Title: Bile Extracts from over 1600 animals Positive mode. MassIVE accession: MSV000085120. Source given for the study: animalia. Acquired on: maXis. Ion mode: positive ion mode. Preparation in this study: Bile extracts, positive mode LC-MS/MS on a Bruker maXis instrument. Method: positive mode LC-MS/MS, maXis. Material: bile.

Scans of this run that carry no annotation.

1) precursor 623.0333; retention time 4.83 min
540.0067 | 100
623.0320 | 88
477.9902 | 42
558.0186 | 34
393.9702 | 29
475.9937 | 26
455.9881 | 21
413.9759 | 16
331.9531 | 14
415.9732 | 13
541.0098 | 11
351.9609 | 10
457.9861 | 8
289.9451 | 8
353.9499 | 5
352.9409 | 5
395.9643 | 5
373.9628 | 4
329.9548 | 4
349.9628 | 4
269.9340 | 4
291.9380 | 4
311.9407 | 4
478.9833 | 4
125.9901 | 4
333.9498 | 4
371.9702 | 4
290.9275 | 4

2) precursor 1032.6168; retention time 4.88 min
464.2819 | 100
465.2831 | 28
500.2986 | 27
482.2939 | 23
483.2920 | 10
501.3081 | 7
466.2768 | 6
462.2784 | 4
538.2827 | 3
480.2818 | 3
462.2417 | 3
339.2542 | 3
502.3010 | 3
399.3183 | 3
518.3306 | 2
484.2954 | 2
523.2985 | 2
522.2694 | 2
498.2790 | 2
463.2630 | 2
381.3022 | 2
544.2770 | 2
544.2106 | 2
481.2723 | 2
464.1417 | 2
952.6760 | 2
184.0678 | 2
475.3239 | 1

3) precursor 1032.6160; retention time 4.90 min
464.2813 | 100
500.3094 | 30
482.2927 | 29
465.2863 | 22
518.3226 | 21
462.2617 | 14
466.2889 | 12
538.2717 | 11
522.2836 | 10
501.2975 | 9
483.2980 | 8
498.2906 | 6
184.0735 | 6
519.3130 | 6
480.2756 | 5
544.2758 | 5
516.2989 | 5
481.2766 | 5
484.2927 | 4
417.3398 | 4
502.2528 | 4
502.2909 | 4
544.2297 | 4
483.2472 | 4
104.1042 | 3
499.2817 | 3
502.2243 | 3
518.2637 | 3

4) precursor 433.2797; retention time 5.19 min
137.0441 | 100
415.2672 | 15
413.2979 | 11
414.3058 | 9
138.0478 | 7
213.1620 | 5
255.2081 | 5
199.1449 | 4
414.2702 | 4
131.0827 | 4
416.2782 | 4
145.1015 | 4
227.1793 | 4
171.1136 | 3
109.0982 | 3
215.1820 | 3
185.1260 | 3
159.1178 | 3
253.1944 | 3
119.0817 | 3
135.1187 | 3
121.1012 | 3
133.0968 | 3
107.0821 | 3
161.1292 | 2
367.2851 | 2
257.1772 | 2
215.1598 | 2

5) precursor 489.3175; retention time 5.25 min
184.0725 | 100
489.3179 | 81
427.3152 | 80
471.3114 | 50
472.3019 | 25
445.3365 | 18
444.3290 | 15
428.3253 | 11
471.2255 | 10
131.0745 | 8
109.1034 | 8
474.9579 | 8
445.3032 | 8
472.2603 | 7
140.0609 | 7
227.1752 | 7
301.1281 | 6
413.2984 | 6
171.1221 | 6
191.1863 | 6
313.2122 | 6
125.0013 | 6
123.0697 | 6
251.1511 | 6
443.3186 | 6
104.1040 | 6
148.0011 | 5
443.1893 | 5

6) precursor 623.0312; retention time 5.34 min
540.0023 | 100
623.0323 | 94
477.9882 | 39
558.0181 | 33
393.9677 | 26
475.9978 | 20
455.9865 | 18
331.9561 | 12
413.9709 | 11
541.0073 | 11
415.9749 | 10
351.9609 | 10
289.9456 | 8
395.9666 | 6
287.9436 | 6
478.9888 | 5
457.9836 | 5
290.9260 | 5
333.9441 | 5
352.9456 | 4
394.9696 | 4
416.9497 | 4
204.9756 | 4
269.9321 | 4
291.9344 | 4
353.9535 | 4
125.9922 | 4
414.9520 | 3

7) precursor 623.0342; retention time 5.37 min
623.0325 | 100
540.0062 | 86
558.0142 | 39
477.9903 | 35
393.9691 | 23
455.9866 | 20
475.9905 | 18
413.9731 | 13
415.9754 | 11
331.9576 | 11
541.0071 | 11
353.9572 | 8
351.9587 | 7
289.9420 | 7
457.9789 | 6
269.9327 | 6
373.9611 | 5
125.9902 | 5
291.9367 | 5
349.9611 | 5
352.9369 | 4
395.9659 | 4
478.9953 | 4
248.9787 | 4
333.9505 | 4
559.0208 | 4
311.9517 | 4
245.9349 | 4

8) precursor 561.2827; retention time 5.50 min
142.9364 | 100
184.0767 | 22
441.3365 | 20
264.0611 | 12
501.2596 | 12
459.3463 | 9
161.1347 | 9
104.0998 | 8
148.0018 | 8
559.2737 | 7
367.3366 | 7
160.9425 | 7
225.1614 | 7
120.0867 | 6
441.2112 | 6
95.0872 | 6
254.1775 | 6
464.2780 | 6
121.0989 | 6
245.2036 | 6
222.0681 | 5
239.1330 | 5
389.2291 | 5
120.9488 | 5
145.0904 | 5
277.2114 | 5
461.2882 | 5
357.2028 | 5

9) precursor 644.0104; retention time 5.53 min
335.2145 | 100
641.3602 | 28
642.3773 | 14
465.3219 | 10
217.0287 | 7
336.2207 | 7
642.2859 | 5
296.2916 | 5
373.1925 | 4
573.2315 | 4
331.1912 | 4
555.2333 | 4
173.1114 | 4
184.0800 | 4
466.3389 | 4
199.0089 | 3
97.0619 | 3
573.2918 | 3
203.0207 | 3
158.0874 | 3
251.1296 | 3
555.2726 | 3
169.0787 | 3
476.2419 | 3
195.1384 | 3
554.2576 | 3
641.2518 | 3
337.1311 | 3

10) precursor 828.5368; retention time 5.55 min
516.3048 | 100
457.2316 | 82
104.1061 | 27
517.3062 | 26
458.2346 | 23
146.9804 | 7
311.2573 | 5
518.3092 | 4
459.2343 | 3
457.1326 | 3
105.1116 | 3
517.2375 | 2
184.0678 | 2
516.1276 | 1
458.1382 | 1

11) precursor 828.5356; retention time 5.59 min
457.2294 | 100
516.3046 | 90
104.1049 | 35
517.3096 | 25
458.2310 | 18
459.2361 | 6
146.9799 | 6
518.3077 | 5
457.1202 | 4
105.1053 | 3
184.0674 | 3
311.2527 | 2
494.3208 | 2
458.1446 | 2
457.0616 | 1
463.2693 | 1
516.0648 | 1
504.2986 | 1
459.1245 | 1

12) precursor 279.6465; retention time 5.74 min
184.0726 | 100
216.9786 | 26
228.9771 | 23
240.0991 | 21
104.1056 | 20
149.0107 | 16
190.9610 | 13
124.9981 | 10
198.9685 | 10
112.9874 | 9
130.9984 | 8
167.0233 | 8
246.9892 | 8
244.0305 | 6
181.0243 | 6
258.0403 | 6
224.1049 | 6
185.0727 | 5
272.9959 | 4
162.9474 | 4
163.0181 | 4
254.9949 | 3
172.9513 | 3
107.0849 | 3
167.0458 | 3
250.1134 | 3
192.9500 | 3
150.0287 | 2

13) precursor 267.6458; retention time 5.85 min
190.9642 | 100
184.0738 | 97
228.9771 | 62
246.9902 | 28
216.9754 | 25
172.9518 | 22
210.9657 | 16
192.9601 | 15
136.9290 | 15
240.0932 | 13
162.9454 | 13
149.0093 | 11
198.9736 | 11
112.9920 | 11
154.9364 | 11
258.0367 | 10
246.9598 | 10
229.9889 | 10
104.1002 | 10
167.0184 | 10
185.0786 | 10
131.0012 | 9
214.9645 | 8
163.0156 | 8
124.9704 | 8
248.0071 | 7
251.9910 | 7
118.9162 | 7

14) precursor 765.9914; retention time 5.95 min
518.3175 | 100
104.1058 | 43
459.2447 | 41
496.3396 | 28
184.0721 | 27
519.3223 | 26
460.2523 | 11
497.3372 | 9
520.3238 | 7
522.3597 | 6
544.3313 | 6
185.0774 | 3
478.3367 | 3
485.2633 | 3
496.2322 | 3
146.9782 | 2
105.1080 | 2
313.2702 | 2
515.3263 | 2
461.2575 | 2
523.3514 | 2
510.3435 | 2
521.3425 | 2
483.2529 | 1
518.1733 | 1
519.1849 | 1
198.0926 | 1
459.1182 | 1

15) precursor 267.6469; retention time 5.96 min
184.0716 | 100
216.9809 | 56
228.9786 | 37
104.1056 | 36
124.9984 | 21
149.0115 | 16
258.0369 | 15
167.0210 | 15
98.9872 | 11
210.9699 | 11
185.0551 | 10
154.9494 | 9
163.0125 | 8
190.9649 | 7
198.9659 | 7
244.0207 | 7
217.9570 | 6
190.8981 | 6
185.0832 | 6
240.0178 | 6
148.9774 | 6
172.9466 | 6
246.9659 | 5
240.0839 | 5
95.0889 | 5
151.0492 | 5
181.0057 | 5
118.8899 | 5

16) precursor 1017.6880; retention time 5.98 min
184.0716 | 100
518.3212 | 71
496.3395 | 56
522.3506 | 30
459.2462 | 29
519.3227 | 29
104.1063 | 27
497.3391 | 17
520.3347 | 12
460.2491 | 12
523.3581 | 9
1017.6871 | 8
544.3331 | 6
185.0739 | 6
478.3266 | 5
1013.6424 | 3
521.3416 | 3
498.3385 | 3
1014.6432 | 3
461.2544 | 2
460.1970 | 2
522.2583 | 2
510.3584 | 2
186.0744 | 1
499.3381 | 1
479.3250 | 1
504.3470 | 1
510.3177 | 1

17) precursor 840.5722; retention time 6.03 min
544.3351 | 100
485.2615 | 79
545.3382 | 28
104.1059 | 25
486.2662 | 20
546.3441 | 5
146.9807 | 5
339.2871 | 3
487.2671 | 3
105.1095 | 1

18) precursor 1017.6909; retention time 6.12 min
522.3547 | 100
496.3384 | 79
184.0723 | 67
104.1052 | 27
523.3543 | 27
510.3531 | 26
497.3433 | 23
544.3348 | 10
1017.6872 | 9
511.3548 | 8
524.3666 | 6
504.3369 | 6
478.3236 | 5
498.3412 | 5
485.2608 | 4
185.0762 | 3
494.3299 | 2
545.3434 | 2
523.2697 | 2
496.1731 | 2
518.3156 | 1
105.1079 | 1
510.2014 | 1
625.4630 | 1
492.3403 | 1
536.3717 | 1
512.3630 | 1
497.2034 | 1

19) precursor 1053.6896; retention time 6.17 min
532.3340 | 100
544.3334 | 88
104.1054 | 64
473.2594 | 34
533.3406 | 34
485.2617 | 26
545.3402 | 24
522.3523 | 10
474.2635 | 9
184.0721 | 9
510.3560 | 8
1053.6824 | 7
486.2640 | 7
546.3491 | 6
104.0750 | 5
519.3218 | 5
544.2252 | 5
523.3543 | 4
511.3547 | 4
536.3642 | 4
534.3530 | 4
518.3303 | 3
545.2596 | 3
532.1769 | 3
512.3550 | 3
471.2773 | 3
518.2822 | 3
537.3457 | 2

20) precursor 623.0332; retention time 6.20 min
623.0300 | 100
540.0023 | 96
558.0168 | 42
477.9915 | 35
393.9711 | 30
475.9930 | 25
455.9838 | 23
413.9794 | 17
415.9757 | 15
541.0151 | 14
289.9388 | 12
559.0184 | 10
331.9485 | 9
351.9554 | 9
290.9261 | 7
329.9567 | 6
311.9460 | 6
457.9868 | 6
373.9608 | 5
395.9642 | 5
353.9495 | 5
539.9030 | 5
478.9891 | 5
309.9464 | 5
283.0231 | 5
269.9318 | 4
232.9929 | 4
349.9655 | 4

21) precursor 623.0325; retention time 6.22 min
623.0344 | 100
540.0051 | 92
477.9880 | 39
558.0197 | 37
475.9966 | 25
393.9735 | 20
413.9761 | 19
455.9899 | 16
351.9636 | 13
331.9529 | 13
415.9787 | 12
541.0001 | 10
289.9354 | 8
283.0184 | 6
269.9385 | 6
457.9901 | 6
559.0123 | 6
291.9348 | 6
352.9395 | 5
204.9712 | 5
349.9670 | 5
353.9604 | 5
290.9300 | 5
416.9525 | 5
414.9610 | 5
478.9905 | 5
329.9526 | 4
371.9755 | 4

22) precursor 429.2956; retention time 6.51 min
429.2973 | 100
184.0722 | 48
353.1993 | 19
371.2141 | 14
147.1131 | 12
271.1284 | 10
185.0684 | 8
427.2710 | 8
255.9942 | 7
245.1937 | 7
189.1727 | 7
250.0607 | 6
105.0597 | 6
335.1996 | 6
267.0988 | 6
144.1013 | 6

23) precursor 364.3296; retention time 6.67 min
364.3302 | 100
139.0708 | 10
294.3232 | 8
180.1022 | 4
124.0544 | 3
184.0736 | 3
336.3266 | 3
112.0744 | 3
134.9957 | 3
217.9236 | 3
295.3152 | 3
153.0847 | 2
247.1004 | 2

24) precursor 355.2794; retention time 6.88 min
355.2791 | 100
184.0740 | 7
95.0818 | 6
337.2721 | 4
105.0635 | 3
245.2236 | 3
135.1130 | 3
109.1033 | 3
150.1356 | 3
153.1072 | 3
133.1012 | 3
175.1473 | 3
125.0868 | 3
121.0928 | 2

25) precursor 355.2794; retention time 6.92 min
355.2780 | 100
184.0752 | 10
317.1651 | 8
119.0463 | 5
264.2601 | 4
335.1826 | 4
263.2485 | 4
303.1847 | 4
123.0403 | 3
211.2406 | 3

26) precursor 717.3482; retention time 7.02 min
717.3579 | 100
184.0738 | 28
262.0887 | 10
589.2920 | 10
447.1677 | 8
311.1740 | 7
146.0863 | 7
104.1054 | 7
165.1224 | 6
323.2052 | 6
661.3115 | 6
302.1956 | 5

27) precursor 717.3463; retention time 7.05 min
717.3506 | 100
184.0723 | 30
631.2781 | 10
311.1814 | 8
262.9232 | 7
331.2183 | 7
589.2739 | 6
142.0240 | 6
417.6612 | 5
423.2369 | 5
281.1595 | 5
294.2077 | 5

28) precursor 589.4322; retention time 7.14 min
589.4297 | 100
509.2854 | 10
509.2491 | 6
531.2634 | 5
184.0821 | 4
461.2605 | 4
510.2714 | 4
302.0786 | 3
461.3168 | 2

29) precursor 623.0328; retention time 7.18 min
540.0048 | 100
623.0344 | 88
477.9897 | 46
558.0149 | 32
455.9885 | 29
393.9754 | 17
415.9706 | 17
541.0058 | 14
475.9883 | 13
331.9556 | 13
413.9709 | 11
289.9489 | 10
351.9584 | 10
287.9446 | 9
478.9802 | 8
349.2093 | 7
353.9577 | 6
395.9685 | 6
559.0149 | 6
476.9808 | 6
329.9511 | 5
371.9686 | 5
416.9574 | 5
373.9645 | 5
291.9434 | 5
352.9302 | 5
311.9499 | 5
333.9467 | 4

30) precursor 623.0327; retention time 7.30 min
623.0341 | 100
540.0063 | 88
477.9880 | 37
558.0168 | 32
475.9924 | 26
393.9738 | 21
541.0024 | 14
455.9815 | 13
413.9793 | 13
331.9527 | 13
415.9788 | 11
325.2083 | 8
457.9774 | 7
329.9620 | 7
351.9569 | 6
311.9492 | 5
353.9507 | 5
395.9721 | 5
289.9451 | 5
270.9771 | 5
309.9529 | 5
478.9919 | 5
245.9298 | 5
478.9628 | 4
391.9774 | 4
559.0200 | 4
373.9721 | 4
494.0199 | 4

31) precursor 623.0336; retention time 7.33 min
540.0061 | 100
623.0334 | 94
477.9909 | 40
558.0142 | 38
475.9935 | 25
393.9685 | 24
455.9860 | 22
413.9754 | 18
331.9487 | 14
415.9748 | 14
541.0115 | 14
351.9538 | 11
291.9400 | 9
125.9888 | 8
559.0192 | 8
478.9815 | 7
395.9643 | 7
289.9427 | 7
353.9478 | 7
333.9502 | 7
311.9449 | 6
457.9823 | 6
290.9247 | 6
287.9447 | 5
168.0044 | 5
414.9592 | 5
269.9338 | 4
325.2136 | 4

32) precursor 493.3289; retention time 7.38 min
184.0726 | 100
493.3311 | 18
104.1036 | 16
124.9991 | 10
313.2709 | 10
436.2501 | 4
264.2624 | 4
275.1841 | 3
184.9756 | 3
185.0783 | 3
276.1420 | 3
151.1523 | 3

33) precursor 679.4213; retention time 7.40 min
679.4169 | 100
184.0699 | 6
325.2006 | 5
356.1841 | 4
560.2859 | 4
180.0747 | 3
283.0952 | 3
193.1196 | 3
483.2350 | 3
586.9348 | 3
307.1321 | 3
661.3666 | 3
491.4951 | 3

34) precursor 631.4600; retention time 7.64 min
327.2264 | 100
247.1271 | 22
328.2260 | 21
251.1243 | 14
631.4547 | 13
629.4473 | 10
248.1294 | 8
195.0994 | 7
335.2203 | 6
219.1339 | 5
317.1937 | 5
337.2337 | 4
349.0594 | 4
629.4061 | 4
611.4134 | 4
612.4112 | 4
357.2301 | 4
221.1107 | 4
349.2070 | 3
193.1177 | 3
329.2330 | 3
336.2206 | 3
461.3426 | 3
325.2086 | 2
237.1054 | 2
351.2271 | 2
95.0815 | 2
261.1410 | 2

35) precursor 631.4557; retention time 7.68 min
247.1256 | 100
327.2270 | 82
251.1241 | 26
629.4372 | 20
328.2349 | 19
335.2113 | 12
195.0986 | 10
611.4088 | 10
317.2057 | 10
248.1235 | 7
319.2234 | 7
349.1967 | 7
249.1354 | 6
135.0034 | 6
343.2297 | 6
327.1255 | 5
328.1699 | 5
97.1075 | 5
429.2343 | 5
317.1689 | 5
351.2086 | 5
328.2004 | 4
175.0972 | 4
275.1577 | 4
189.1274 | 4
318.2195 | 4
341.2566 | 4
248.0198 | 4

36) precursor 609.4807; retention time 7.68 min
327.2270 | 100
328.2289 | 21
325.2062 | 18
326.2136 | 8
200.9479 | 5
328.1447 | 5
329.2264 | 4
149.1349 | 4
327.1141 | 3
278.2198 | 3
95.0843 | 3
250.1849 | 3
135.1255 | 3
241.1827 | 2
275.2541 | 2
175.1004 | 2
261.2028 | 2
434.3241 | 2
607.3890 | 2
336.8977 | 2

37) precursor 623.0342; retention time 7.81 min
540.0092 | 100
623.0297 | 80
558.0151 | 37
477.9892 | 37
475.9995 | 37
455.9893 | 16
415.9708 | 16
541.0062 | 14
351.9592 | 14
413.9762 | 13
393.9697 | 13
457.9676 | 12
331.9535 | 10
289.9429 | 9
493.9980 | 8
204.9736 | 7
287.9413 | 7
349.9673 | 7
333.9515 | 6
395.9644 | 6
559.0136 | 6
371.9594 | 6
290.9319 | 6
311.9502 | 6
542.0086 | 6
458.9748 | 6
329.9613 | 6
269.9326 | 5

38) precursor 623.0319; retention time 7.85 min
623.0266 | 100
540.0056 | 87
558.0068 | 30
477.9867 | 25
393.9720 | 24
455.9852 | 18
475.9911 | 17
413.9724 | 15
541.0106 | 15
415.9730 | 11
333.9518 | 10
351.9593 | 10
415.9524 | 9
331.9189 | 9
331.9525 | 8
457.9760 | 8
289.9414 | 7
353.9544 | 7
287.9479 | 7
329.9537 | 7
269.9376 | 7
411.9754 | 7
204.9705 | 6
559.0181 | 6
352.9407 | 6
290.9187 | 6
291.9389 | 5
285.9491 | 5

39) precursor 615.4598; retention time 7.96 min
615.4612 | 100
335.2099 | 41
613.4462 | 14
613.4077 | 13
317.2115 | 11
216.9090 | 10
336.1937 | 9
336.2340 | 9
613.3704 | 8
546.3560 | 7
295.2241 | 7
319.2303 | 6
581.3116 | 6
487.2788 | 6
485.2455 | 6
612.4231 | 6
487.3119 | 6
155.0826 | 6
205.1671 | 6
235.1161 | 5

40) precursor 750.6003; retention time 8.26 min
413.2607 | 100
184.0715 | 23
414.2613 | 19
301.1430 | 11
189.0186 | 7
414.2074 | 6
415.2635 | 5
302.1476 | 4
748.5286 | 4
146.9795 | 4
301.0788 | 4
360.3319 | 4
410.8552 | 3
226.9521 | 3
329.7515 | 3
357.1830 | 3
218.9272 | 3
95.0899 | 3
416.2609 | 3
287.1393 | 3
134.9978 | 3

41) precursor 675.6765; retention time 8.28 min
338.3419 | 100
184.0715 | 56
200.9505 | 49
339.3448 | 32
337.1066 | 31
321.3120 | 31
303.3031 | 21
149.1332 | 17
198.1799 | 15
163.1525 | 12
114.0897 | 12
304.3071 | 11
322.3211 | 10
109.0968 | 10
170.1530 | 10
125.1239 | 9
205.1910 | 9
358.2058 | 9
142.1176 | 9
336.9299 | 9
97.0991 | 9
156.1369 | 8
125.0917 | 8
95.0829 | 8
123.1152 | 8
184.1722 | 8
128.1055 | 8
338.0987 | 7

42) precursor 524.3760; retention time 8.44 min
184.0712 | 100
104.1078 | 16
184.8915 | 14
185.0678 | 12
124.9974 | 9
252.8834 | 7
104.0892 | 6
353.1732 | 5
185.0448 | 4
242.8505 | 4

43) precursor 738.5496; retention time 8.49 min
184.0714 | 100
738.5494 | 52
184.0492 | 19
185.0759 | 13
158.9644 | 6
226.9526 | 6
558.4933 | 6
135.0093 | 6
200.9453 | 5
186.0738 | 5
735.5649 | 5
465.2247 | 4
270.9277 | 4
677.0338 | 4
310.9050 | 4
413.1997 | 4
128.9505 | 4
270.9749 | 4
462.8692 | 4
558.4659 | 4
679.4660 | 4
326.8921 | 4
671.4162 | 3
128.0096 | 3
264.9286 | 3
462.8245 | 3

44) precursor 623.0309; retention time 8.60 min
540.0040 | 100
623.0308 | 76
558.0170 | 40
477.9881 | 32
393.9695 | 25
455.9916 | 22
475.9970 | 18
331.9468 | 14
415.9737 | 12
216.9218 | 11
226.9515 | 10
413.9726 | 10
353.9573 | 10
541.0056 | 9
475.9582 | 9
269.9440 | 8
351.9617 | 8
352.9440 | 8
274.9280 | 8
477.0005 | 8
125.9894 | 8
289.9392 | 7
457.9692 | 7
311.9413 | 6
395.9660 | 6
288.9317 | 6
455.9316 | 6
158.9642 | 5

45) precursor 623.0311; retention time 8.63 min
623.0303 | 100
540.0041 | 98
558.0035 | 35
455.9895 | 28
393.9734 | 28
475.9998 | 27
541.0122 | 19
477.9746 | 19
415.9721 | 16
331.9592 | 15
216.9203 | 15
351.9470 | 13
413.9742 | 12
289.9366 | 12
268.9812 | 12
269.9348 | 11
309.9525 | 11
311.9383 | 10
411.9727 | 10
125.9906 | 10
416.9607 | 8
226.9462 | 8
332.9395 | 8
475.9399 | 7
158.9637 | 7
457.9731 | 7
248.9826 | 7
373.9662 | 7

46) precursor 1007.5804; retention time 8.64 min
939.5995 | 100
940.5976 | 69
226.9532 | 28
940.5074 | 16
941.6191 | 16
200.9573 | 10
939.4824 | 9
336.9430 | 8
941.5181 | 8
430.9097 | 8
158.9597 | 7
394.8824 | 7
333.8923 | 6
146.9820 | 6
937.5701 | 6
256.9724 | 5
519.3301 | 5
388.7911 | 5
430.8826 | 5
216.8888 | 5
216.9245 | 5
744.8582 | 5
939.3356 | 5
940.2354 | 5

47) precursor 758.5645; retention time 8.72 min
184.0724 | 100
226.9514 | 14
146.9815 | 11
185.0707 | 6
551.5114 | 6
158.9554 | 4
216.9260 | 3
698.4921 | 3
218.9222 | 3
352.9124 | 3
486.2593 | 3
352.8071 | 3
98.9797 | 2
465.3003 | 2
341.2091 | 2
200.9418 | 2
284.9240 | 2
573.4949 | 2
420.8968 | 2
573.4495 | 2
574.4803 | 2
488.8336 | 2
130.1093 | 2
715.3754 | 2
157.0853 | 2
186.0759 | 2
226.8960 | 2
341.1630 | 2

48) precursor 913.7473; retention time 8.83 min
469.3636 | 100
226.9545 | 19
200.9503 | 16
911.7358 | 14
470.3585 | 13
913.7474 | 12
146.9805 | 9
216.9284 | 8
910.7215 | 7
378.9311 | 7
657.5027 | 6
370.8672 | 6
911.5781 | 5
310.9215 | 5
469.2214 | 5
404.9088 | 5
352.9032 | 5
436.9145 | 5
319.2058 | 5
470.1100 | 5
470.2873 | 5
294.9127 | 4
780.5506 | 4
438.8654 | 4
328.2258 | 4
488.8746 | 4
881.7000 | 4
291.1589 | 4

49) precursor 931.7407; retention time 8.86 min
485.3571 | 100
486.3494 | 24
226.9485 | 23
931.7546 | 8
485.2424 | 8
487.3778 | 7
469.3464 | 7
200.9592 | 6
420.8793 | 5
404.9121 | 5
140.0625 | 5
216.9126 | 5
929.7408 | 5
303.2271 | 5
336.9289 | 5
158.9671 | 5
498.8195 | 4
352.9127 | 4
421.8940 | 4
353.2225 | 4
135.1228 | 3
486.2590 | 3
928.9824 | 3
354.8947 | 3
543.3563 | 3
396.8783 | 3
527.0214 | 3
218.9128 | 3

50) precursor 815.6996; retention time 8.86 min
184.0696 | 100
200.9512 | 23
336.9254 | 14
226.9474 | 11
270.9778 | 9
185.0719 | 9
216.9212 | 6
544.2739 | 6
146.9804 | 5
342.8925 | 5
158.9602 | 5
218.9228 | 4
362.9350 | 4
486.3049 | 4
186.0882 | 4
200.9033 | 4
97.1050 | 4
201.9439 | 3
310.9264 | 3
208.0046 | 3
294.2705 | 3
487.2795 | 3
272.9832 | 3
394.9020 | 3
486.3460 | 3
533.3644 | 3

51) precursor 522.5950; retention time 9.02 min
522.5922 | 100
184.0703 | 16
184.8880 | 15
296.3221 | 14
297.3345 | 11
298.3480 | 11
216.9263 | 9
268.2994 | 9
299.3459 | 5
104.1021 | 4
252.8704 | 4
148.0021 | 4
250.8722 | 4
184.9784 | 4
197.0851 | 4
270.3151 | 4
200.9537 | 4
364.2104 | 4
